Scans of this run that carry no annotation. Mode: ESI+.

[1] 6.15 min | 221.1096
(116.0565,35)
(117.0751,36)
(133.0688,42)
(133.0986,26)
(142.0786,35)
(143.0887,47)
(143.9972,14)
(161.0948,100)
(165.0533,33)
(165.8149,12)
(179.0847,25)
(179.1051,40)
(193.1114,39)
(203.1129,32)
(204.1795,37)
(219.1329,27)
(219.1859,33)
(219.2065,22)
(221.1102,11)

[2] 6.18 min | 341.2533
(142.9410,68)
(163.0721,96)
(222.0562,11)
(240.2326,85)
(253.8899,40)
(281.2513,55)
(283.2241,66)
(288.9097,62)
(296.2906,23)
(299.1641,89)
(300.1659,60)
(303.0954,98)
(305.2475,68)
(316.7208,57)
(322.2741,68)
(337.9601,34)
(339.1660,77)
(339.3382,100)

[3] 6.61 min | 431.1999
(133.0826,26)
(140.0811,26)
(142.9435,33)
(158.9698,38)
(188.1049,27)
(226.9464,27)
(226.9831,27)
(276.1612,27)
(307.1773,32)
(325.2504,31)
(325.3303,65)
(356.2208,29)
(363.2497,27)
(380.7440,52)
(381.2505,27)
(391.2641,26)
(407.7728,28)
(408.2432,45)
(428.7091,28)
(429.2329,34)
(429.2522,31)
(429.3154,100)

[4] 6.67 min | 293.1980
(126.8522,100)
(145.0668,66)
(158.9547,66)
(159.1154,23)
(173.1446,81)
(182.1232,100)
(193.0809,36)
(195.1384,87)
(230.1576,60)
(248.1416,96)
(275.2391,85)
(291.1928,94)
(291.2353,96)

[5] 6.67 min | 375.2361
(169.1893,71)
(201.1506,44)
(210.1176,38)
(237.1272,38)
(244.1479,83)
(246.1454,48)
(266.0030,36)
(266.0744,60)
(271.1501,43)
(293.9998,47)
(311.2882,53)
(313.2557,43)
(325.1964,45)
(332.1967,36)
(335.1998,45)
(343.1649,42)
(355.1209,65)
(362.2336,53)
(364.0959,49)
(373.1561,57)
(373.2758,100)
(373.3215,35)

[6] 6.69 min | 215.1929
(95.0854,81)
(97.0998,79)
(97.9037,50)
(103.0765,98)
(107.0960,65)
(109.0979,65)
(121.0887,48)
(121.1259,37)
(123.1187,79)
(132.0925,63)
(137.1333,98)
(139.1052,100)
(144.1071,77)
(147.0802,37)
(159.1380,96)
(164.1507,60)
(167.1474,69)
(177.1616,69)
(195.1645,81)
(195.1874,73)
(198.1920,79)
(213.1085,54)

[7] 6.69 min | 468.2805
(209.1897,48)
(210.1956,65)
(219.1300,52)
(223.0006,51)
(228.1992,65)
(253.1553,53)
(265.1505,100)
(266.1297,70)
(271.1747,52)
(272.2295,52)
(301.1757,63)
(301.2620,51)
(356.1720,75)
(374.2143,56)
(381.1573,52)
(385.1762,62)
(385.2912,54)
(387.1687,49)
(396.7556,58)
(400.1006,52)
(465.2707,75)
(465.3349,49)

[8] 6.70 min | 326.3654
(111.0788,49)
(152.9968,45)
(155.0123,58)
(186.2348,48)
(195.0718,42)
(199.0307,28)
(201.0169,46)
(209.1840,41)
(210.2331,28)
(217.0519,33)
(239.0498,45)
(243.2159,44)
(249.1837,51)
(259.1712,51)
(280.2011,26)
(283.1568,39)
(283.2579,34)
(285.2612,29)
(311.1704,32)
(322.8821,24)
(324.1601,35)
(324.2557,100)

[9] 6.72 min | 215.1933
(93.0691,57)
(95.0884,100)
(101.0560,60)
(106.0564,69)
(106.9067,14)
(109.0992,71)
(111.1166,78)
(117.0971,85)
(119.8785,81)
(129.1288,78)
(139.1147,71)
(160.1463,76)
(177.1671,95)
(179.1805,69)
(180.8391,41)
(195.1410,53)
(196.1716,78)
(209.0863,83)
(213.1465,53)
(213.1871,48)

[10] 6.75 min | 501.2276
(119.0171,48)
(125.8390,52)
(142.9419,44)
(149.0518,47)
(184.0922,42)
(225.2116,45)
(226.9563,52)
(261.1726,45)
(271.1573,100)
(272.1677,75)
(273.1838,41)
(327.9808,45)
(380.2432,46)
(380.7420,43)
(397.2874,46)
(404.2561,44)
(435.0959,51)
(456.1949,44)
(477.6933,43)
(480.1499,47)
(499.2997,59)
(499.4008,76)

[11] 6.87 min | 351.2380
(117.0581,29)
(222.1488,32)
(231.7824,26)
(237.7748,47)
(239.1302,33)
(252.9686,19)
(262.8126,33)
(267.1605,30)
(288.0215,22)
(295.2714,33)
(309.2001,100)
(310.2108,41)
(313.2036,25)
(325.9442,21)
(329.2078,24)
(330.0281,36)
(331.3001,24)
(333.2648,21)
(333.2939,29)
(334.2793,21)
(349.1804,30)
(349.2538,25)

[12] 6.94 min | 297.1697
(86.9073,53)
(91.0562,43)
(109.1001,47)
(149.0855,43)
(157.0932,50)
(162.1322,45)
(173.1446,50)
(189.1545,56)
(193.1223,46)
(199.1626,66)
(226.9590,49)
(235.2460,99)
(239.2343,44)
(243.2126,72)
(246.2234,47)
(253.2530,50)
(255.2364,51)
(259.2394,61)
(263.2419,41)
(277.2105,43)
(281.2420,68)
(283.2624,100)

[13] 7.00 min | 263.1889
(98.9919,66)
(103.0567,84)
(200.0854,78)
(223.0991,100)
(261.0216,38)

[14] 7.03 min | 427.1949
(126.0847,48)
(142.8200,39)
(142.9382,80)
(203.0948,35)
(220.9341,57)
(225.2057,46)
(240.1714,36)
(317.1888,50)
(339.1510,34)
(343.2723,30)
(347.2590,32)
(349.1196,42)
(359.2176,30)
(363.8687,33)
(386.1867,32)
(388.2429,42)
(392.8290,37)
(411.2814,30)
(424.2688,33)
(425.2188,100)
(425.2925,68)
(425.3424,32)

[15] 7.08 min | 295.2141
(87.9925,48)
(107.0817,70)
(109.0971,80)
(126.9286,70)
(158.9599,59)
(167.1376,100)
(179.0343,66)
(179.1782,71)
(201.9392,23)
(211.7887,70)
(217.1987,55)
(219.1272,30)
(228.1031,89)
(231.1463,77)
(232.2157,39)
(249.2216,16)
(251.2051,79)
(293.1374,61)
(293.1951,64)
(293.2362,79)

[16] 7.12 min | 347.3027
(107.0919,40)
(127.1439,41)
(134.0833,33)
(137.0565,14)
(151.0989,100)
(152.0947,14)
(185.1170,39)
(197.2238,47)
(237.2193,46)
(243.2719,46)
(286.1797,64)
(288.1798,44)
(295.8766,18)
(308.1899,41)
(309.2460,43)
(344.2241,33)
(345.1368,48)
(345.2387,38)

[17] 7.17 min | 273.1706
(109.1010,16)
(118.0915,22)
(139.1121,13)
(160.1412,17)
(165.1798,17)
(174.7905,12)
(193.1914,13)
(210.1925,14)
(211.2007,15)
(212.2080,38)
(213.2041,17)
(214.2371,15)
(220.0292,16)
(225.2590,12)
(229.2168,39)
(229.2464,14)
(230.2193,100)
(231.2170,16)
(247.2550,15)
(248.2309,14)
(271.2449,15)
(271.2777,12)

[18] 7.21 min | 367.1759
(113.0595,29)
(142.9428,40)
(147.1167,32)
(148.1130,35)
(149.1320,33)
(165.9716,35)
(176.1514,39)
(203.1786,34)
(215.1826,45)
(227.0645,24)
(229.1958,29)
(245.2256,41)
(273.2522,32)
(302.9957,28)
(308.2462,46)
(311.2236,28)
(344.1581,25)
(344.1876,32)
(344.9930,43)
(352.3104,28)
(365.1382,100)
(365.2748,34)

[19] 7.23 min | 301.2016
(113.8843,7)
(125.0878,55)
(126.9781,26)
(129.0724,66)
(153.1300,55)
(166.9963,61)
(214.1852,43)
(217.1901,100)
(219.2090,48)
(237.2135,13)
(258.2699,56)
(266.9230,55)
(281.2988,39)
(282.6925,30)
(283.2684,37)
(284.2675,56)
(297.0901,29)
(299.2025,41)

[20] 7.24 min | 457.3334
(243.2189,60)
(253.1834,44)
(267.0298,44)
(286.2199,32)
(298.1712,51)
(303.1857,100)
(321.2425,40)
(323.1968,59)
(353.3603,40)
(369.3405,38)
(383.2622,34)
(391.1931,38)
(403.2238,53)
(416.9836,50)
(428.5276,44)
(437.1279,57)
(441.3199,49)
(446.2506,54)
(454.3590,43)
(454.3745,35)
(454.3827,60)
(455.3131,43)

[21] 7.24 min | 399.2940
(111.9531,25)
(115.0873,48)
(151.1584,53)
(161.1453,65)
(217.0166,29)
(256.0321,51)
(261.8513,17)
(288.0681,43)
(310.1775,41)
(321.2639,37)
(329.7273,30)
(333.1115,30)
(357.2033,45)
(371.3590,26)
(379.2943,38)
(381.3942,32)
(396.2798,38)
(397.2008,58)
(397.2682,100)
(397.3185,53)

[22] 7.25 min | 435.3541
(133.0812,54)
(135.0529,56)
(164.9191,54)
(195.1249,46)
(220.0397,5)
(227.1450,62)
(239.1527,58)
(279.1958,51)
(321.2532,29)
(323.1932,46)
(338.3373,32)
(367.1866,100)
(368.2015,54)
(369.2066,17)
(397.1961,30)
(399.0303,15)
(400.1363,20)
(401.0366,35)
(433.2551,45)
(433.2998,23)
(433.4280,30)

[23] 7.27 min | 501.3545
(193.1665,56)
(226.9523,57)
(265.8568,43)
(297.1717,53)
(347.0395,39)
(357.7058,49)
(362.9194,39)
(395.7172,61)
(424.3147,38)
(433.0839,42)
(435.1801,53)
(436.1544,35)
(441.3155,56)
(454.2491,42)
(477.4097,56)
(484.3624,39)
(496.4875,65)
(498.3116,82)
(498.5252,50)
(499.2321,54)
(499.3181,50)
(499.3676,100)

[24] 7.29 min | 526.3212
(219.1362,81)
(221.1413,58)
(235.1244,86)
(242.1559,70)
(267.1506,75)
(272.1806,60)
(279.2462,88)
(301.1726,51)
(330.3172,100)
(344.1654,56)
(401.2247,67)
(403.2485,60)
(451.6578,88)
(463.2620,75)
(473.2192,51)
(493.3274,65)
(503.2972,75)
(516.3519,68)
(523.3949,81)
(524.3608,70)
(524.3972,63)
(524.6132,91)

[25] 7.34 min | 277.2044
(120.0463,93)
(179.1327,70)
(190.1139,100)
(237.2223,93)

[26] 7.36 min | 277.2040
(108.0104,100)
(149.0249,82)
(149.1318,58)
(174.1807,73)
(209.1206,49)
(225.2771,67)
(231.0583,71)
(237.1180,69)
(257.2533,20)
(260.1280,91)
(275.1648,76)

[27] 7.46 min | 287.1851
(109.1031,43)
(125.1297,50)
(131.1060,35)
(195.1717,67)
(225.2142,48)
(244.2392,100)
(245.2343,45)
(285.2187,40)
(285.2844,44)

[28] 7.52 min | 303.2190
(90.0768,55)
(177.1613,54)
(222.1599,65)
(235.1327,70)
(243.2426,67)
(261.1075,36)
(261.2265,59)
(283.2594,65)
(290.1845,7)
(301.1421,57)
(301.2073,100)
(301.2925,46)

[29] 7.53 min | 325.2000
(111.1247,54)
(121.8540,74)
(137.1261,54)
(142.0049,38)
(196.0177,55)
(224.0953,41)
(224.9631,51)
(227.2346,42)
(241.1866,38)
(243.2278,51)
(259.2583,54)
(263.2280,56)
(277.2151,100)
(278.2152,44)
(282.2801,77)
(285.2640,43)
(287.2069,52)
(293.1843,59)
(299.9019,58)
(307.3023,38)
(323.1641,57)
(323.2538,98)

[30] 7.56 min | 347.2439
(127.0471,9)
(151.0914,84)
(151.1311,15)
(178.9379,48)
(197.2260,31)
(225.2587,35)
(226.2575,34)
(226.9496,30)
(253.2557,23)
(295.1743,26)
(301.2233,38)
(303.2232,32)
(304.2256,22)
(309.2451,38)
(331.2643,50)
(336.1217,36)
(343.3596,44)
(345.2372,100)
(345.2801,35)

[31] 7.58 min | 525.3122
(157.1231,27)
(208.0339,32)
(226.9409,28)
(237.2220,30)
(269.2295,24)
(273.1725,24)
(280.2875,26)
(283.2659,32)
(284.2667,30)
(321.2316,27)
(334.1910,32)
(335.1850,23)
(387.2310,23)
(457.3723,38)
(489.8356,34)
(490.2762,33)
(504.3011,23)
(514.3355,29)
(522.2952,31)
(522.8350,23)
(523.3076,100)
(523.4109,27)

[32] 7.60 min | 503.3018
(115.9280,8)
(220.1978,9)
(231.8698,7)
(251.1828,8)
(307.1111,9)
(356.1419,8)
(358.7383,9)
(371.2299,11)
(373.6909,12)
(415.2745,7)
(424.2003,7)
(426.2976,7)
(427.3460,7)
(464.3672,7)
(499.2014,9)
(500.2559,11)
(500.2982,8)
(500.7970,9)
(500.8570,9)
(501.2255,7)
(501.2979,19)
(501.3793,100)

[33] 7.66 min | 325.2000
(99.9009,75)
(109.0992,84)
(121.1020,85)
(123.1188,51)
(129.0927,62)
(133.1011,62)
(135.1132,54)
(137.1265,62)
(138.1352,84)
(149.1344,93)
(163.1452,54)
(170.1669,82)
(180.2160,59)
(185.0954,69)
(190.7705,75)
(215.1299,75)
(237.2225,61)
(261.2369,95)
(269.3182,62)
(279.2312,100)
(293.8364,54)
(298.6804,67)

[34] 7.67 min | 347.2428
(154.1611,11)
(160.9763,16)
(176.1882,15)
(188.1488,14)
(191.9986,15)
(207.1281,11)
(225.2594,12)
(235.1273,14)
(249.1808,13)
(273.0875,18)
(277.1745,18)
(279.1463,12)
(289.1166,12)
(304.2267,16)
(309.2147,12)
(319.7784,14)
(327.8727,15)
(328.3125,16)
(328.3954,19)
(340.3395,14)
(345.1616,12)
(345.2404,100)

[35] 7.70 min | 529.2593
(117.9078,41)
(121.1040,38)
(142.9398,100)
(167.0731,36)
(181.2057,59)
(182.0587,34)
(205.9722,37)
(253.1548,45)
(258.1926,36)
(265.1402,83)
(301.2031,44)
(309.2807,35)
(348.2531,39)
(361.2607,38)
(390.8506,39)
(408.2308,35)
(425.3363,37)
(451.3202,41)
(487.0602,42)
(497.1531,44)
(526.3577,42)
(527.3917,38)

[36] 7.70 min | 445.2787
(136.0864,45)
(152.9918,72)
(235.1635,36)
(286.2569,61)
(307.1981,41)
(313.2204,54)
(314.2568,15)
(343.1611,30)
(377.2232,39)
(383.1647,30)
(384.3383,49)
(407.2863,23)
(422.2019,49)
(442.3196,47)
(442.4243,43)
(442.4578,16)
(443.2619,59)
(443.3206,100)

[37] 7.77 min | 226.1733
(97.1248,91)
(107.1089,68)
(111.1029,62)
(127.1400,43)
(132.1212,98)
(135.9489,29)
(143.0293,45)
(158.9973,49)
(163.1830,100)
(173.1665,68)
(175.1841,72)
(176.1867,17)
(187.1451,37)
(191.1831,54)
(192.1890,28)
(193.2012,43)
(201.0136,57)
(208.2200,43)
(209.2005,45)
(211.1600,89)
(211.2150,71)
(224.0966,62)

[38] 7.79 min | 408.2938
(151.0923,36)
(178.1192,26)
(180.0956,30)
(191.8577,32)
(206.1551,32)
(221.1765,100)
(222.1760,45)
(223.1700,26)
(236.1649,61)
(236.2362,26)
(248.1573,23)
(249.2056,28)
(250.1800,79)
(251.1732,33)
(266.1695,21)
(319.1591,25)
(339.2455,25)
(362.3067,23)
(363.3065,26)
(369.2755,24)
(406.2827,26)
(406.3472,34)

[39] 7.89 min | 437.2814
(124.8959,64)
(135.0457,100)
(144.9754,58)
(299.1749,68)
(301.2044,94)
(327.2124,56)
(342.3903,64)
(350.3690,46)
(369.1828,58)
(369.2096,40)
(370.1893,86)
(395.3088,44)
(415.4073,28)
(418.3250,66)

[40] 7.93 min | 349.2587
(168.1014,10)
(195.2276,5)
(206.0096,15)
(245.2223,17)
(251.8616,23)
(259.7624,10)
(262.2673,16)
(280.9982,15)
(281.2585,15)
(285.1505,14)
(296.8395,21)
(302.9643,13)
(306.2759,15)
(345.9324,18)
(347.2540,100)
(347.2910,12)

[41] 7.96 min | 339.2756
(210.0950,79)
(213.0421,50)
(234.0728,44)
(235.7505,56)
(236.2459,16)
(246.2115,55)
(251.2400,45)
(308.7252,100)
(321.3110,56)
(323.0330,48)
(330.0389,53)
(335.7146,53)
(337.1009,68)
(337.1931,13)

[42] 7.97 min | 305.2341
(134.1388,89)
(137.1359,63)
(182.0995,11)
(206.9995,100)
(303.2245,61)

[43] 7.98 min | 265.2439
(97.0961,35)
(109.0972,28)
(111.1209,21)
(125.1256,29)
(127.1105,25)
(135.1134,22)
(149.1319,31)
(165.1522,20)
(177.1116,24)
(181.1285,33)
(195.1723,22)
(205.1908,20)
(209.1988,23)
(213.1874,38)
(221.8612,21)
(241.8494,24)
(242.8813,21)
(244.8611,23)
(247.2424,76)
(247.3089,17)
(248.2462,21)
(263.1278,100)

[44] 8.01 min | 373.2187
(207.2082,15)
(230.8950,26)
(295.2606,28)
(301.2086,100)
(302.2042,61)
(303.0472,46)
(303.2032,23)
(310.9247,33)
(312.0382,66)
(315.2205,58)
(316.7110,40)
(327.2456,17)
(331.1746,74)
(354.1802,31)
(355.2673,39)
(356.2809,41)
(368.4232,35)
(371.0102,19)
(371.1494,55)
(371.2594,33)

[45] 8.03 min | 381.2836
(153.1222,50)
(167.1424,37)
(234.1603,41)
(241.9198,61)
(250.1583,28)
(315.2276,100)
(315.3690,24)
(321.2422,33)
(363.3213,48)
(378.2984,38)
(379.1660,40)
(379.3011,48)

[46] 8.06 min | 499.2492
(142.9360,22)
(158.9644,23)
(226.9571,45)
(309.2311,28)
(312.2343,22)
(331.2897,26)
(381.2742,99)
(382.2822,25)
(392.2006,28)
(395.2841,42)
(413.3046,30)
(414.3087,28)
(431.0065,23)
(438.3053,28)
(439.3150,52)
(453.2521,24)
(457.1419,25)
(465.3229,25)
(466.3093,46)
(466.8225,29)
(496.3122,32)
(497.3594,100)

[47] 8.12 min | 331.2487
(135.0800,82)
(137.1352,30)
(247.2871,70)
(248.2898,100)
(264.0453,80)
(264.9485,87)
(300.3643,52)
(310.9712,85)
(313.3557,82)
(329.2210,75)
(329.2679,75)
(329.3113,65)

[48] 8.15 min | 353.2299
(145.1718,95)
(239.0293,88)
(285.2999,56)
(305.8596,88)
(311.2483,98)
(324.7769,63)
(350.4280,88)
(351.3615,100)

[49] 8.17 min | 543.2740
(142.9686,76)
(211.1956,60)
(227.1773,44)
(235.8878,66)
(263.1736,49)
(270.0280,43)
(271.0331,46)
(271.2232,43)
(301.2768,43)
(337.0002,39)
(357.4145,48)
(376.3718,60)
(377.0594,42)
(409.3275,51)
(454.7319,39)
(463.5034,76)
(464.4387,52)
(464.4999,100)
(472.4141,63)
(477.3374,41)
(479.4489,62)
(539.9791,81)

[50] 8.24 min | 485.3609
(173.1502,28)
(174.1495,22)
(202.0411,26)
(214.1590,52)
(226.9492,73)
(231.1948,39)
(282.2910,32)
(329.2474,30)
(419.3002,32)
(441.7933,27)
(447.8127,40)
(451.2657,45)
(451.2957,100)
(451.3788,39)
(451.8228,50)
(452.2964,46)
(459.0734,20)
(481.4987,23)
(482.3722,32)
(483.2997,22)
(483.3333,35)
(483.3804,30)

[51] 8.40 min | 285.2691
(95.0885,84)
(98.1087,88)
(110.0493,73)
(121.9666,31)
(125.1011,67)
(135.1133,78)
(149.1345,76)
(153.1177,14)
(167.1584,33)
(177.1487,84)
(191.1723,73)
(201.1881,61)
(223.2032,73)
(225.2477,63)
(229.2139,53)
(231.2221,73)
(233.2270,100)
(237.2227,96)
(243.1356,96)
(255.3070,82)
(265.1505,78)
(265.2607,67)

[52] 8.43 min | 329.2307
(216.1203,50)
(261.8931,16)
(263.1249,71)
(268.2685,48)
(275.1696,52)
(285.2777,52)
(286.2830,100)
(287.2949,50)
(290.1560,63)
(312.2700,58)
(327.0869,74)

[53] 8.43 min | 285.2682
(110.0970,37)
(131.0992,66)
(139.1098,100)
(220.1385,55)
(229.2163,49)
(268.2442,54)

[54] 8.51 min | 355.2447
(149.1342,50)
(151.1094,40)
(193.2275,28)
(228.0337,34)
(237.2191,35)
(239.8843,19)
(249.2590,37)
(275.2754,37)
(312.2948,31)
(313.2874,62)
(315.0301,8)
(328.2904,49)
(331.3006,100)
(332.3012,38)
(337.3411,35)
(348.0935,29)
(349.9266,22)

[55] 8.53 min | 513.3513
(158.9593,7)
(174.1592,7)
(185.1340,14)
(198.1214,8)
(214.1523,11)
(214.2629,9)
(226.9494,7)
(242.9204,10)
(243.1666,8)
(297.2141,8)
(371.2388,7)
(373.2628,7)
(414.2558,8)
(427.3023,7)
(481.2520,7)
(487.3302,7)
(493.3384,8)
(510.2548,10)
(510.3439,54)
(510.8452,100)
(511.3426,20)
(511.8279,8)

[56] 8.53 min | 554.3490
(277.0442,23)
(298.2735,26)
(311.2818,24)
(323.2603,24)
(355.2512,21)
(494.2672,19)
(518.8355,25)
(523.3445,48)
(524.3604,100)
(524.8567,37)
(525.1836,19)
(525.3478,22)
(532.3369,21)
(536.4870,21)
(543.3546,20)
(550.6302,21)
(550.8314,22)
(551.3410,26)
(551.6722,22)
(551.8545,20)
(552.2800,34)
(552.3304,23)

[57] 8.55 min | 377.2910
(75.9417,12)
(158.9619,88)
(192.8952,51)
(211.7851,69)
(226.9435,100)
(252.1577,73)
(262.8792,92)
(306.9045,33)
(337.9412,80)
(343.0830,59)
(361.3167,84)

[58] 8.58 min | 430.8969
(122.1597,15)
(158.9621,30)
(159.9700,29)
(165.0903,11)
(217.2717,8)
(224.0299,18)
(226.9497,100)
(227.9572,15)
(228.9542,14)
(294.9320,12)
(321.2387,18)
(360.3304,12)
(362.9193,14)
(429.2487,7)
(429.3008,29)
(429.3327,31)
(429.3683,15)

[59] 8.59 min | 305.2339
(147.0194,85)
(177.1717,91)
(205.1898,62)
(223.1664,73)
(235.1325,91)
(259.1683,67)
(303.1537,53)
(303.1884,100)

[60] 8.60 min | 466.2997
(92.9785,25)
(188.1044,22)
(294.9485,73)
(329.6794,100)
(385.2783,47)
(395.0475,62)
(411.2515,40)
(455.3263,82)
(459.5234,20)
(459.9417,91)
(462.3907,67)
(463.0800,27)
(463.3499,82)
(464.3444,49)

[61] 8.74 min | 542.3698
(115.1110,23)
(123.1145,21)
(173.1561,29)
(183.8251,19)
(185.1361,38)
(199.9897,21)
(200.9507,22)
(214.1567,100)
(216.0536,22)
(226.9445,19)
(231.1944,36)
(243.1788,31)
(253.1839,31)
(270.9114,19)
(270.9639,19)
(289.2403,28)
(301.2246,23)
(330.2378,27)
(348.2688,23)
(429.3035,20)
(445.3235,21)
(510.8447,19)

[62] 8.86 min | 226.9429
(158.9657,100)
(196.1014,29)
(209.1837,19)
(225.1335,28)

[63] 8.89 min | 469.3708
(226.9656,45)
(236.9746,67)
(265.9680,67)
(267.2777,67)
(298.7393,50)
(332.9162,52)
(336.9125,55)
(337.1385,76)
(360.3299,50)
(361.1634,84)
(385.6867,66)
(389.1145,97)
(401.3121,86)
(402.1385,69)
(403.3247,64)
(450.2170,55)
(466.3820,57)
(467.2291,52)
(467.3539,48)
(467.3926,60)
(467.4313,88)
(467.8144,100)

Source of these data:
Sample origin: Homo sapiens
Instrument: maXis
Preparation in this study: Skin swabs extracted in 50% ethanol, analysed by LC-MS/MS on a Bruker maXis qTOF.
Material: facial skin swab
Time: day 4
Data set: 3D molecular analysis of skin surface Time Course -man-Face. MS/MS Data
